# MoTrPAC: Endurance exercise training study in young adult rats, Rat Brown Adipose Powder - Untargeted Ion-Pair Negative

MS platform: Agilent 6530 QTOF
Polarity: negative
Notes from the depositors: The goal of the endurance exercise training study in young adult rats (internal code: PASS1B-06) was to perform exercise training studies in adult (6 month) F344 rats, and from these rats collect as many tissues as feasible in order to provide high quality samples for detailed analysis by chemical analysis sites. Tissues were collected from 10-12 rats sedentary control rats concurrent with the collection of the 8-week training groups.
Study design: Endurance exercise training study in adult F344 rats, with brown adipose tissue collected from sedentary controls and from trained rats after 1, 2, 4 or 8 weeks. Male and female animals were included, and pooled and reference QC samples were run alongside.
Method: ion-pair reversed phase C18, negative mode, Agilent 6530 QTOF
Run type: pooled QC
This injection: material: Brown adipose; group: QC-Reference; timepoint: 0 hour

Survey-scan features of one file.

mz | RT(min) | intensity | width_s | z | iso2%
324.093 | 1.79 | 1.8e3 | 4 | - | -
484.089 | 1.79 | 1.7e3 | 7 | - | -
324.006 | 1.81 | 6.5e3 | 8 | - | -
233.021 | 1.81 | 5.9e3 | 9 | - | -
328.107 | 1.81 | 5.8e3 | 8 | - | -
464.021 | 1.81 | 5.5e3 | 8 | 1 | -
375.135 | 1.81 | 5.3e3 | 8 | - | -
552.042 | 1.81 | 5.1e3 | 10 | 1 | -
395.062 | 1.81 | 5.0e3 | 7 | - | -
312.050 | 1.81 | 4.2e3 | 9 | - | -
469.031 | 1.81 | 2.9e3 | 28 | - | -
523.979 | 1.81 | 2.6e3 | 8 | - | -
605.981 | 1.81 | 2.4e3 | 13 | - | -
628.026 | 1.81 | 2.3e3 | 13 | - | -
567.003 | 1.81 | 2.2e3 | 14 | - | -
653.023 | 1.81 | 2.1e3 | 7 | - | -
415.032 | 1.81 | 2.0e3 | 8 | - | -
287.963 | 1.81 | 1.9e3 | 8 | - | -
401.079 | 1.81 | 1.8e3 | 8 | - | -
520.974 | 1.81 | 1.8e3 | 7 | - | -
153.061 | 1.81 | 1.8e3 | 5 | - | -
488.011 | 1.83 | 6.8e3 | 10 | - | -
394.053 | 1.83 | 4.1e3 | 11 | - | -
546.023 | 1.83 | 3.8e3 | 12 | - | -
506.008 | 1.83 | 2.7e3 | 8 | - | -
512.027 | 1.83 | 2.5e3 | 9 | - | -
571.019 | 1.83 | 2.4e3 | 8 | - | -
581.980 | 1.83 | 2.1e3 | 7 | - | -
413.034 | 1.83 | 2.0e3 | 7 | - | -
588.010 | 1.83 | 1.9e3 | 12 | - | -
641.069 | 1.83 | 1.8e3 | 7 | - | -
634.046 | 1.83 | 1.8e3 | 9 | - | -
575.948 | 1.83 | 1.8e3 | 14 | - | -
143.992 | 1.84 | 6.7e3 | 25 | - | -
563.996 | 1.84 | 4.4e3 | 10 | - | -
570.014 | 1.84 | 3.9e3 | 12 | - | -
681.965 | 1.84 | 2.3e3 | 13 | - | -
647.996 | 1.84 | 2.3e3 | 9 | - | -
599.961 | 1.84 | 2.2e3 | 16 | - | -
728.002 | 1.84 | 2.0e3 | 10 | - | -
583.965 | 1.84 | 1.8e3 | 18 | - | -
525.975 | 1.86 | 2.1e3 | 13 | - | -
119.947 | 1.88 | 2.4e3 | 21 | - | -
116.972 | 1.88 | 2.2e3 | 35 | - | -
376.923 | 1.88 | 2.1e3 | 16 | - | -
440.970 | 1.88 | 2.0e3 | 10 | - | -
446.002 | 1.88 | 1.8e3 | 23 | - | -
208.985 | 1.88 | 1.7e3 | 16 | - | -
662.986 | 1.89 | 2.6e3 | 17 | - | -
478.982 | 1.89 | 2.3e3 | 11 | - | -
618.921 | 1.89 | 2.2e3 | 7 | - | -
464.015 | 1.91 | 3.1e3 | 13 | - | -
550.890 | 1.91 | 3.0e3 | 17 | - | -
452.917 | 1.91 | 2.3e3 | 8 | - | -
696.987 | 1.91 | 2.1e3 | 13 | - | -
474.857 | 1.91 | 1.8e3 | 15 | - | -
340.995 | 1.93 | 4.0e3 | 27 | - | -
596.955 | 1.93 | 2.2e3 | 14 | - | -
676.936 | 1.93 | 2.0e3 | 16 | - | -
460.910 | 1.93 | 1.9e3 | 17 | - | -
816.919 | 1.93 | 1.9e3 | 10 | - | -
416.937 | 1.93 | 1.9e3 | 19 | - | -
698.947 | 1.93 | 1.8e3 | 9 | - | -
458.994 | 1.93 | 1.8e3 | 8 | - | -
416.977 | 1.94 | 5.8e3 | 17 | - | -
580.985 | 1.94 | 5.0e3 | 16 | - | -
505.000 | 1.94 | 4.2e3 | 17 | - | -
218.007 | 1.94 | 3.6e3 | 26 | - | -
436.947 | 1.94 | 2.5e3 | 18 | - | -
440.965 | 1.94 | 2.4e3 | 8 | - | -
352.948 | 1.94 | 2.4e3 | 30 | - | -
632.891 | 1.94 | 2.4e3 | 20 | - | -
734.929 | 1.94 | 2.3e3 | 16 | - | -
522.970 | 1.94 | 2.2e3 | 23 | - | -
472.866 | 1.94 | 2.0e3 | 11 | - | -
692.915 | 1.94 | 1.9e3 | 19 | - | -
622.005 | 1.94 | 1.8e3 | 19 | - | -
498.982 | 1.96 | 5.5e3 | 18 | - | -
534.922 | 1.96 | 3.3e3 | 18 | - | -
494.938 | 1.96 | 3.0e3 | 22 | - | -
552.888 | 1.96 | 2.7e3 | 19 | - | -
680.961 | 1.96 | 2.6e3 | 20 | - | -
210.923 | 1.96 | 2.5e3 | 23 | - | -
270.943 | 1.96 | 2.3e3 | 20 | - | -
554.871 | 1.96 | 2.1e3 | 17 | - | -
314.873 | 1.96 | 1.8e3 | 25 | - | -
517.961 | 1.96 | 1.8e3 | 13 | - | -
438.970 | 1.96 | 1.7e3 | 14 | - | -
577.939 | 1.96 | 1.7e3 | 20 | - | -
482.983 | 1.98 | 5.3e3 | 19 | 1 | -
558.968 | 1.98 | 5.1e3 | 19 | - | -
318.976 | 1.98 | 3.7e3 | 27 | - | -
518.951 | 1.98 | 2.9e3 | 20 | - | -
594.933 | 1.98 | 2.3e3 | 18 | - | -
634.894 | 1.98 | 2.2e3 | 10 | - | -
652.927 | 1.98 | 2.1e3 | 20 | - | -
634.954 | 1.98 | 2.0e3 | 16 | - | -
452.924 | 1.98 | 1.9e3 | 9 | - | -
565.985 | 1.98 | 1.9e3 | 11 | - | -
657.952 | 1.98 | 1.9e3 | 8 | - | -
659.946 | 1.98 | 1.8e3 | 26 | - | -
422.998 | 1.99 | 6.1e3 | 19 | - | -
387.027 | 1.99 | 5.7e3 | 26 | - | -
476.965 | 1.99 | 5.3e3 | 20 | - | -
640.970 | 1.99 | 3.9e3 | 17 | - | -
394.963 | 1.99 | 3.7e3 | 25 | - | -
587.000 | 1.99 | 2.4e3 | 27 | - | -
456.931 | 1.99 | 2.2e3 | 14 | - | -
696.926 | 1.99 | 2.2e3 | 17 | - | -
756.944 | 1.99 | 2.1e3 | 15 | - | -
364.001 | 1.99 | 1.8e3 | 15 | - | -
620.930 | 1.99 | 1.8e3 | 23 | - | -
201.027 | 1.99 | 1.7e3 | 12 | - | -
545.016 | 2.01 | 6.6e3 | 17 | - | -
510.935 | 2.01 | 5.4e3 | 16 | - | -
720.974 | 2.01 | 4.6e3 | 18 | - | -
414.977 | 2.01 | 4.1e3 | 12 | - | -
232.870 | 2.01 | 3.5e3 | 18 | - | -
796.959 | 2.01 | 3.2e3 | 18 | - | -
572.965 | 2.01 | 2.8e3 | 10 | - | -
508.937 | 2.01 | 2.2e3 | 16 | - | -
802.976 | 2.01 | 2.0e3 | 17 | - | -
554.983 | 2.01 | 2.0e3 | 9 | - | -
610.913 | 2.01 | 1.9e3 | 12 | - | -
428.933 | 2.01 | 1.9e3 | 20 | - | -
575.952 | 2.01 | 1.8e3 | 15 | - | -
618.919 | 2.01 | 1.8e3 | 9 | - | -
621.001 | 2.03 | 5.8e3 | 19 | - | -
516.954 | 2.03 | 5.3e3 | 20 | - | -
592.938 | 2.03 | 4.4e3 | 15 | 1 | -
296.901 | 2.03 | 4.0e3 | 15 | - | -
714.960 | 2.03 | 3.7e3 | 18 | 1 | -
334.974 | 2.03 | 3.7e3 | 14 | - | -
478.999 | 2.03 | 3.7e3 | 6 | - | -
374.927 | 2.03 | 3.1e3 | 22 | - | -
219.978 | 2.03 | 3.1e3 | 16 | - | -
512.930 | 2.03 | 3.0e3 | 13 | - | -
559.970 | 2.03 | 2.6e3 | 27 | - | -
532.976 | 2.03 | 2.4e3 | 13 | - | -
514.955 | 2.03 | 2.4e3 | 9 | - | -
536.910 | 2.03 | 2.2e3 | 8 | - | -
636.976 | 2.03 | 2.0e3 | 16 | - | -
578.986 | 2.03 | 1.9e3 | 4 | - | -
267.936 | 2.03 | 1.8e3 | 7 | - | -
612.913 | 2.03 | 1.8e3 | 17 | - | -
628.883 | 2.03 | 1.8e3 | 4 | 1 | 97
530.910 | 2.03 | 1.7e3 | 16 | - | -
135.031 | 2.04 | 7.8e3 | 12 | - | -
638.974 | 2.04 | 7.7e3 | 19 | 1 | -
434.951 | 2.04 | 5.7e3 | 18 | - | -
332.976 | 2.04 | 4.2e3 | 11 | - | -
656.954 | 2.04 | 3.9e3 | 17 | - | -
321.019 | 2.04 | 3.6e3 | 11 | - | -
490.964 | 2.04 | 3.5e3 | 10 | - | -
632.958 | 2.04 | 3.5e3 | 22 | - | -
532.925 | 2.04 | 3.3e3 | 18 | - | -
378.905 | 2.04 | 3.1e3 | 18 | - | -
315.002 | 2.04 | 3.0e3 | 11 | - | -
550.954 | 2.04 | 2.9e3 | 16 | - | -
252.968 | 2.04 | 2.8e3 | 10 | - | -
614.985 | 2.04 | 2.7e3 | 15 | - | -
368.919 | 2.04 | 2.7e3 | 25 | - | -
450.921 | 2.04 | 2.6e3 | 20 | - | -
238.970 | 2.04 | 2.5e3 | 22 | - | -
738.954 | 2.04 | 2.3e3 | 19 | - | -
220.008 | 2.04 | 2.3e3 | 7 | - | -
452.919 | 2.04 | 2.3e3 | 9 | - | -
511.946 | 2.04 | 2.2e3 | 17 | - | -
698.933 | 2.04 | 2.2e3 | 10 | - | -
714.890 | 2.04 | 2.1e3 | 10 | - | -
293.022 | 2.04 | 2.1e3 | 10 | - | -
403.023 | 2.04 | 2.0e3 | 14 | - | -
814.935 | 2.04 | 2.0e3 | 7 | - | -
600.959 | 2.04 | 1.9e3 | 11 | - | -
690.918 | 2.04 | 1.9e3 | 13 | - | -
528.908 | 2.04 | 1.8e3 | 24 | - | -
730.948 | 2.04 | 1.8e3 | 6 | - | -
397.004 | 2.06 | 6.8e3 | 11 | - | -
250.973 | 2.06 | 5.4e3 | 10 | - | -
305.023 | 2.06 | 5.4e3 | 24 | - | -
574.952 | 2.06 | 5.2e3 | 20 | - | -
562.988 | 2.06 | 5.1e3 | 20 | 1 | 50
576.942 | 2.06 | 4.6e3 | 21 | - | -
598.959 | 2.06 | 4.3e3 | 18 | - | -
223.020 | 2.06 | 3.9e3 | 21 | - | -
614.926 | 2.06 | 3.4e3 | 16 | - | -
703.002 | 2.06 | 3.1e3 | 15 | - | -
674.941 | 2.06 | 3.0e3 | 20 | - | -
496.969 | 2.06 | 2.9e3 | 6 | - | -
732.932 | 2.06 | 2.8e3 | 24 | 1 | -
560.988 | 2.06 | 2.6e3 | 8 | - | -
590.939 | 2.06 | 2.3e3 | 12 | - | -
722.974 | 2.06 | 2.3e3 | 19 | - | -
654.957 | 2.06 | 2.3e3 | 9 | - | -
435.960 | 2.06 | 2.1e3 | 17 | - | -
432.950 | 2.06 | 2.0e3 | 11 | - | -
232.975 | 2.06 | 1.9e3 | 21 | - | -
492.951 | 2.08 | 4.5e3 | 19 | - | -
382.012 | 2.08 | 4.0e3 | 18 | - | -
616.926 | 2.08 | 3.5e3 | 16 | - | -
